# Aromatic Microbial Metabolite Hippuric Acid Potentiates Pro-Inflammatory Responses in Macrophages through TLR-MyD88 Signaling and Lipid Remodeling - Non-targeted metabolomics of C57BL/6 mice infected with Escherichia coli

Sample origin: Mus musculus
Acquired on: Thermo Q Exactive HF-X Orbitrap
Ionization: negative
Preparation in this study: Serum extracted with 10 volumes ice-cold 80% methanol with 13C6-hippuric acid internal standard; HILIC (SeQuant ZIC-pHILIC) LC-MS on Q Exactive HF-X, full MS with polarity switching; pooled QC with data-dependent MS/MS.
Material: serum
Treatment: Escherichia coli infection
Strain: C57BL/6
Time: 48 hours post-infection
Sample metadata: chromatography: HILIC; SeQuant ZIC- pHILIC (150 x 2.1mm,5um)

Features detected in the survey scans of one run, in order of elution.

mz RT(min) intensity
176.0565 8.34 6.1e5
94.9822 8.34 2.7e5
94.9828 8.34 2.1e5
177.0535 8.34 2.0e5
267.0724 8.36 2.4e6
87.0088 8.36 1.6e6
116.9285 8.36 1.6e6
503.2115 8.36 1.4e6
137.0079 8.36 5.7e5
264.0549 8.36 3.7e5
397.1162 8.36 2.4e5
437.9884 8.36 2.2e5
227.1039 8.36 1.9e5
416.1791 8.38 2.8e6
84.0091 8.38 2.5e6
101.0244 8.38 2.0e6
360.0112 8.38 1.0e6
438.9848 8.38 8.1e5
794.2277 8.38 6.1e5
273.0077 8.38 5.0e5
141.0169 8.38 4.7e5
237.0617 8.38 4.5e5
305.0338 8.38 4.0e5
541.0712 8.38 2.7e5
310.1022 8.38 2.5e5
390.1444 8.38 2.3e5
118.9806 8.38 2.2e5
298.9898 8.38 1.9e5
438.1612 8.38 1.8e5
90.9336 8.38 1.8e5
288.1203 8.40 3.1e6
191.0198 8.40 2.3e6
283.0300 8.40 2.1e6
174.9567 8.40 1.5e6
79.9573 8.40 8.6e5
282.0337 8.40 4.8e5
209.0303 8.40 4.2e5
243.0181 8.40 2.9e5
300.0396 8.40 2.2e5
359.1199 8.42 2.5e6
